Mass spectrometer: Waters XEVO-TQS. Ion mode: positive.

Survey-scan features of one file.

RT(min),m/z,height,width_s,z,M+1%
0.13,686.947,2.8e7,9,-,-
0.23,240.458,2.8e7,17,-,-
0.25,686.691,2.8e7,9,-,-
0.27,760.875,2.7e7,9,-,-
0.29,714.918,2.9e7,16,-,-
0.44,686.627,2.9e7,38,-,-
0.50,239.946,3.0e7,17,-,-
0.51,760.875,3.0e7,5,-,-
0.51,834.354,3.0e7,25,-,-
0.51,760.555,2.9e7,13,-,-
0.53,612.377,3.0e7,63,-,-
0.61,686.819,2.9e7,17,-,-
0.63,327.330,3.1e7,10,-,-
0.65,686.883,2.9e7,7,-,-
0.70,535.885,3.0e7,11,-,-
0.72,326.433,3.2e7,32,-,-
0.74,734.184,3.1e7,15,-,-
0.76,834.290,3.2e7,48,-,-
0.78,714.918,3.0e7,8,-,-
0.80,535.949,2.7e7,10,-,-
0.80,686.755,2.7e7,9,-,-
0.84,686.947,2.8e7,7,-,-
0.89,513.737,3.8e7,31,-,-
0.93,686.627,2.9e7,22,-,-
0.95,536.013,3.0e7,9,-,-
0.99,686.819,2.9e7,17,-,-
1.03,709.221,3.0e7,9,-,-
1.05,239.946,3.0e7,25,-,-
1.07,760.555,2.9e7,34,-,-
1.10,459.775,3.1e7,45,-,-
1.10,734.184,3.0e7,16,-,-
1.12,327.330,3.1e7,22,-,-
1.14,609.369,3.3e7,34,-,-
1.16,240.394,3.1e7,37,-,-
1.16,239.882,2.7e7,14,-,-
1.20,326.433,3.1e7,16,-,-
1.26,240.458,3.1e7,11,-,-
1.31,388.144,2.4e7,5,-,-
1.31,388.400,2.4e7,5,-,-
1.31,388.336,2.2e7,6,-,-
1.31,388.016,2.2e7,6,-,-
1.33,331.555,2.5e7,6,-,-
1.41,452.798,1.3e8,19,-,-
1.41,452.862,1.3e8,19,-,-
1.41,452.990,1.3e8,21,-,-
1.41,453.118,1.3e8,21,-,-
1.41,453.182,1.3e8,21,-,-
1.43,452.670,1.3e8,19,-,-
1.43,452.734,1.3e8,19,-,-
1.43,452.926,1.3e8,21,-,-
1.43,453.054,1.3e8,21,-,-
1.43,453.246,1.3e8,19,-,-
1.43,453.310,1.3e8,19,-,-
1.43,453.374,1.3e8,17,-,-
1.43,452.606,1.3e8,18,-,-
1.43,452.542,1.3e8,18,-,-
1.43,453.438,1.3e8,13,-,-
1.43,452.478,1.3e8,15,-,-
1.43,453.502,1.3e8,7,-,-
1.43,415.094,1.3e8,6,-,-
1.43,415.158,1.3e8,6,-,-
1.43,415.030,1.2e8,6,-,-
1.43,414.838,1.2e8,6,-,-
1.43,414.966,1.2e8,6,-,-
1.43,415.222,1.2e8,6,-,-
1.43,415.286,1.2e8,6,-,-
1.43,149.100,1.1e8,8,-,-
1.43,414.902,1.1e8,6,-,-
1.43,149.164,1.1e8,14,-,-
1.43,149.036,1.1e8,15,-,-
1.43,414.774,1.1e8,6,-,-
1.43,148.908,1.1e8,14,-,-
1.43,414.710,1.0e8,6,-,-
1.43,149.228,9.9e7,14,-,-
1.43,148.844,9.9e7,16,-,-
1.43,415.350,9.8e7,6,-,-
1.43,414.646,9.6e7,6,-,-
1.43,453.566,9.6e7,7,-,-
1.43,148.972,9.6e7,16,-,-
1.43,453.630,9.5e7,7,-,-
1.43,454.078,9.0e7,7,-,-
1.43,148.716,9.0e7,9,-,-
1.43,453.950,8.9e7,7,-,-
1.43,415.414,8.9e7,6,-,-
1.43,149.292,8.9e7,6,-,-
1.43,453.886,8.9e7,7,-,-
1.43,148.780,8.8e7,16,-,-
1.43,454.014,8.8e7,7,-,-
1.43,453.694,8.8e7,7,-,-
1.43,453.758,8.7e7,7,-,-
1.43,453.822,8.7e7,7,-,-
1.43,454.142,8.6e7,7,-,-
1.43,148.652,8.6e7,14,-,-
1.43,148.588,8.2e7,14,-,-
1.43,454.206,8.1e7,7,-,-
1.43,454.270,7.5e7,7,-,-
1.43,414.582,7.2e7,8,-,-
1.43,148.524,7.1e7,8,-,-
1.43,452.414,6.8e7,7,-,-
1.43,415.478,6.7e7,5,-,-
1.43,454.334,6.5e7,7,-,-
1.43,454.398,6.0e7,7,-,-
1.45,610.841,5.7e7,11,-,-
1.45,611.161,5.2e7,10,-,-
1.45,712.358,4.4e7,11,-,-
1.45,686.371,3.8e7,9,-,-
1.50,240.394,5.4e7,9,-,-
1.50,240.202,5.4e7,10,-,-
1.50,240.074,5.3e7,9,-,-
1.50,240.458,5.2e7,10,-,-
1.50,240.330,5.0e7,11,-,-
1.50,240.010,4.9e7,11,-,-
1.50,239.882,4.5e7,9,-,-
1.50,305.692,4.1e7,9,-,-
1.50,239.818,3.8e7,8,-,-
1.50,239.754,3.1e7,8,-,-
1.50,388.272,3.1e7,7,-,-
1.50,388.336,2.9e7,7,-,-
1.52,240.266,5.1e7,10,-,-
1.52,240.138,4.7e7,10,-,-
1.52,362.666,4.5e7,10,-,-
1.52,239.946,4.2e7,10,-,-
1.56,415.478,2.2e7,7,-,-
1.58,149.356,3.0e7,8,-,-
1.60,733.352,8.8e7,121,-,-
1.60,733.416,7.0e7,122,-,-
1.60,733.864,5.0e7,105,-,-
1.60,733.992,4.8e7,101,-,-
1.60,733.928,4.7e7,102,-,-
1.60,734.056,4.4e7,101,-,-
1.60,734.120,4.0e7,90,-,-
1.60,734.184,3.8e7,69,-,-
1.60,734.248,3.2e7,13,-,-
1.60,734.312,2.7e7,7,-,-
1.79,833.330,4.4e7,110,-,-
1.87,834.802,2.5e7,21,-,-
1.88,834.034,4.3e7,105,-,-
1.88,834.354,3.2e7,39,-,-
1.88,361.770,2.7e7,6,-,-
1.90,712.486,3.0e7,31,-,-
1.92,833.586,4.0e7,101,-,-
1.92,686.883,3.1e7,37,-,-
1.92,834.738,2.8e7,17,-,-
1.92,834.674,2.7e7,17,-,-
1.92,714.726,2.6e7,13,-,-
1.92,761.259,2.3e7,10,-,-
1.94,686.627,3.0e7,42,-,-
1.94,687.075,2.8e7,30,-,-
1.94,612.377,2.6e7,22,-,-
1.94,687.203,2.5e7,16,-,-
1.96,831.474,4.3e7,109,-,-
1.96,834.098,3.9e7,103,-,-
1.96,751.402,2.7e7,11,-,-
1.96,714.982,2.7e7,14,-,-
1.98,833.714,4.3e7,110,-,-
1.98,833.906,4.2e7,107,-,-
1.98,831.410,3.8e7,79,-,-
1.98,834.162,3.7e7,77,-,-
1.98,750.826,3.4e7,33,-,-
1.98,834.418,3.0e7,41,-,-
1.98,751.274,2.8e7,21,-,-
1.98,734.312,2.5e7,6,-,-
1.98,694.628,2.4e7,9,-,-
2.00,833.970,4.2e7,101,-,-
2.00,750.954,3.4e7,34,-,-
2.00,761.003,3.0e7,29,-,-
2.00,686.947,2.9e7,22,-,-
2.00,715.046,2.7e7,13,-,-
2.02,833.458,4.2e7,107,-,-
2.02,833.138,4.2e7,102,-,-
2.02,833.842,4.2e7,107,-,-
2.02,712.422,3.9e7,96,-,-
2.02,751.018,3.7e7,33,-,-
2.02,750.634,2.9e7,30,-,-
2.02,751.338,2.8e7,10,-,-
2.02,761.131,2.6e7,17,-,-
2.02,831.346,2.5e7,14,-,-
2.04,833.778,4.3e7,104,-,-
2.04,751.082,3.4e7,31,-,-
2.04,714.854,3.1e7,17,-,-
2.04,715.110,2.9e7,8,-,-
2.04,714.790,2.8e7,22,-,-
2.04,834.546,2.6e7,24,-,-
2.04,714.662,2.6e7,15,-,-
2.06,833.202,4.2e7,103,-,-
2.06,750.890,3.4e7,34,-,-
2.06,686.819,2.8e7,31,-,-
2.06,535.757,2.4e7,10,-,-
2.08,833.266,4.4e7,103,-,-
2.08,750.762,3.5e7,31,-,-
2.08,834.290,3.3e7,48,-,-
2.08,751.146,3.2e7,31,-,-
2.08,536.077,2.6e7,14,-,-
2.09,833.522,4.5e7,112,-,-
2.09,750.698,3.2e7,31,-,-
2.09,686.691,3.0e7,45,-,-
2.13,834.226,3.6e7,75,-,-
2.13,694.500,3.3e7,67,-,-
2.13,760.491,3.2e7,69,-,-
2.13,714.918,2.7e7,15,-,-
2.13,761.067,2.7e7,25,-,-
2.13,612.441,2.4e7,8,-,-
2.15,833.650,4.1e7,99,-,-
2.15,487.749,3.2e7,17,-,-
2.15,760.683,3.0e7,39,-,-
2.15,686.755,2.9e7,31,-,-
2.15,751.210,2.9e7,22,-,-
2.15,750.570,2.9e7,25,-,-
2.15,834.482,2.8e7,31,-,-
2.17,833.394,4.5e7,104,-,-
2.17,686.563,3.0e7,39,-,-
2.17,694.564,2.7e7,29,-,-
2.19,326.754,3.6e7,80,-,-
2.19,760.811,3.0e7,37,-,-
2.19,760.619,2.9e7,40,-,-
2.19,515.914,2.9e7,13,-,-
2.21,327.330,3.1e7,23,-,-
2.21,760.747,2.8e7,31,-,-
2.25,327.010,4.0e7,110,-,-
2.28,326.433,3.0e7,33,-,-
2.28,734.248,2.9e7,31,-,-
2.40,612.377,2.7e7,19,-,-
2.44,834.354,3.0e7,7,-,-
2.44,239.882,2.8e7,9,-,-
2.61,760.811,2.8e7,10,-,-
2.61,686.883,2.7e7,11,-,-
2.67,760.683,2.9e7,9,-,-
2.72,834.354,2.9e7,16,-,-
2.80,686.755,2.8e7,10,-,-
2.91,513.737,4.3e7,70,-,-
2.91,240.458,3.7e7,34,-,-
2.95,760.171,4.9e7,111,-,-
2.97,327.138,3.8e7,86,-,-
2.99,326.946,3.8e7,94,-,-
3.01,326.754,3.6e7,5,-,-
3.05,612.377,5.2e7,51,-,-
3.05,326.818,3.7e7,95,-,-
3.08,537.101,3.6e7,14,-,-
3.18,535.821,6.5e7,49,-,-
3.18,536.333,5.1e7,35,-,-
3.20,240.330,5.0e7,80,-,-
3.20,612.441,4.9e7,49,-,-
3.22,240.266,4.8e7,74,-,-
3.22,362.666,4.0e7,71,-,-
3.22,686.499,4.0e7,107,-,-
3.22,612.569,3.5e7,14,-,-
3.24,536.397,4.6e7,34,-,-
3.24,326.754,3.8e7,11,-,-
3.26,535.949,6.5e7,49,-,-
3.26,536.269,5.3e7,40,-,-
3.26,535.565,5.0e7,38,-,-
3.26,487.621,4.8e7,291,-,-
3.26,612.505,4.4e7,34,-,-
3.26,326.561,4.0e7,118,-,-
3.27,609.369,6.2e7,58,-,-
3.27,240.010,4.4e7,66,-,-
3.29,535.757,6.3e7,49,-,-
3.29,536.205,5.7e7,46,-,-
3.29,683.362,5.5e7,105,-,-
3.29,536.461,4.1e7,21,-,-
3.29,327.074,3.9e7,106,-,-
3.31,535.693,6.0e7,46,-,-
3.31,240.202,4.8e7,71,-,-
3.31,326.626,4.4e7,113,-,-
3.31,326.498,4.2e7,118,-,-
3.31,240.458,4.0e7,26,-,-
3.33,612.249,6.3e7,131,-,-
3.33,612.313,5.7e7,73,-,-
3.33,712.358,4.7e7,107,-,-
3.33,240.074,4.6e7,67,-,-
3.33,760.299,4.1e7,106,-,-
3.35,536.141,6.3e7,48,-,-
3.35,536.013,6.3e7,50,-,-
3.35,536.525,3.8e7,24,-,-
3.37,536.077,6.4e7,50,-,-
3.37,535.885,6.3e7,48,-,-
3.37,535.501,4.6e7,35,-,-
3.37,239.946,4.2e7,38,-,-
3.37,459.775,3.9e7,82,-,-
3.39,535.629,5.5e7,40,-,-
3.39,239.882,4.2e7,51,-,-
3.41,240.394,4.6e7,72,-,-
3.41,240.138,4.6e7,70,-,-
3.41,487.685,4.1e7,85,-,-
3.43,751.786,1.3e8,11,-,-
3.43,751.722,1.3e8,10,-,-
3.43,751.658,1.3e8,9,-,-
3.43,752.170,1.3e8,10,-,-
3.43,752.106,1.3e8,10,-,-
3.43,752.042,1.3e8,11,-,-
3.43,751.978,1.3e8,11,-,-
3.43,751.914,1.3e8,11,-,-
3.43,751.850,1.3e8,11,-,-
3.43,513.737,4.6e7,17,-,-
3.45,751.594,1.3e8,9,-,-
3.45,751.530,1.3e8,9,-,-
3.45,751.466,1.3e8,8,-,-
3.45,751.402,1.3e8,6,-,-
3.45,751.338,1.3e8,5,-,-
3.45,753.194,1.3e8,6,-,-
3.45,753.258,1.3e8,6,-,-
3.45,752.298,1.3e8,9,-,-
3.45,752.362,1.3e8,7,-,-
3.45,752.426,1.3e8,7,-,-
3.45,752.490,1.3e8,7,-,-
3.45,752.554,1.3e8,7,-,-
3.45,752.618,1.3e8,6,-,-
3.45,752.682,1.3e8,7,-,-
3.45,752.746,1.3e8,7,-,-
3.45,752.810,1.3e8,7,-,-
3.45,752.874,1.3e8,6,-,-
3.45,752.938,1.3e8,7,-,-
3.45,753.002,1.3e8,6,-,-
3.45,753.066,1.3e8,6,-,-
3.45,753.130,1.3e8,6,-,-
3.45,752.234,1.3e8,9,-,-
3.45,753.322,1.3e8,6,-,-
3.45,753.386,1.3e8,6,-,-
3.45,753.450,1.1e8,5,-,-
3.52,714.726,1.3e8,34,-,-
3.52,714.790,1.3e8,34,-,-
3.52,714.854,1.3e8,34,-,-
3.52,715.110,1.3e8,33,-,-
3.52,715.174,1.3e8,32,-,-
3.52,715.046,1.3e8,34,-,-
3.52,714.982,1.3e8,34,-,-
3.52,714.918,1.3e8,34,-,-
3.54,714.534,1.3e8,33,-,-
3.54,714.598,1.3e8,33,-,-
3.54,714.662,1.3e8,34,-,-
3.54,714.470,1.3e8,30,-,-
3.56,715.238,1.3e8,31,-,-
3.56,715.302,1.3e8,28,-,-
3.56,715.366,1.3e8,28,-,-
3.56,714.406,1.3e8,28,-,-
3.56,715.430,1.3e8,25,-,-
3.56,715.494,1.2e8,25,-,-
3.56,715.622,1.2e8,24,-,-
3.56,715.558,1.2e8,26,-,-
3.56,715.686,1.1e8,24,-,-
3.56,716.006,1.1e8,23,-,-
3.56,715.750,1.1e8,25,-,-
3.56,716.070,1.1e8,25,-,-
3.56,715.878,1.1e8,26,-,-
3.56,715.814,1.1e8,25,-,-
3.56,715.942,1.0e8,25,-,-
3.56,716.134,9.8e7,22,-,-
3.56,716.198,9.0e7,24,-,-
3.56,716.326,7.2e7,19,-,-
3.56,716.390,5.5e7,22,-,-
3.56,716.454,4.6e7,9,-,-
3.56,716.518,3.9e7,9,-,-
3.56,362.666,3.9e7,6,-,-
3.58,714.342,1.1e8,25,-,-
3.58,202.110,9.4e7,6,-,-
3.58,202.174,9.4e7,6,-,-
3.58,202.366,9.3e7,6,-,-
3.58,201.918,9.0e7,6,-,-
3.58,202.302,9.0e7,6,-,-
3.58,202.046,8.8e7,6,-,-
3.58,202.238,8.6e7,6,-,-
3.58,201.982,8.4e7,6,-,-
3.58,716.262,8.2e7,18,-,-
3.58,201.854,8.0e7,6,-,-
3.58,201.790,7.6e7,5,-,-
3.58,202.430,7.6e7,5,-,-
3.58,201.726,6.8e7,5,-,-
3.58,714.278,6.6e7,25,-,-
3.58,201.662,5.1e7,5,-,-
3.58,716.582,3.6e7,7,-,-
3.60,686.499,3.6e7,73,-,-
3.66,730.152,5.3e7,8,-,-
3.66,733.608,4.4e7,7,-,-
3.67,609.369,3.3e7,6,-,-
3.79,240.074,3.6e7,10,-,-
3.86,327.010,4.5e7,188,-,-
3.86,327.202,4.3e7,192,-,-
3.88,712.358,5.0e7,193,-,-
3.88,833.394,4.0e7,216,-,-
3.88,327.266,3.9e7,186,-,-
3.88,240.138,3.7e7,15,-,-
3.88,834.162,3.7e7,191,-,-
3.88,240.266,3.6e7,189,-,-
3.88,240.330,3.4e7,185,-,-
3.88,609.369,3.2e7,5,-,-
3.88,240.394,3.1e7,34,-,-
3.90,712.422,3.8e7,178,-,-
3.90,760.363,3.7e7,199,-,-
3.92,327.138,4.3e7,187,-,-
3.92,694.436,4.0e7,184,-,-
3.92,833.330,3.9e7,193,-,-
3.94,833.586,3.9e7,205,-,-
3.94,834.226,3.7e7,54,-,-
3.96,831.410,3.4e7,176,-,-
3.98,327.074,4.6e7,187,-,-
3.98,833.458,4.2e7,197,-,-
3.98,326.498,3.9e7,188,-,-
3.98,750.826,3.3e7,38,-,-
4.00,833.906,4.3e7,203,-,-
4.02,694.372,4.8e7,196,-,-
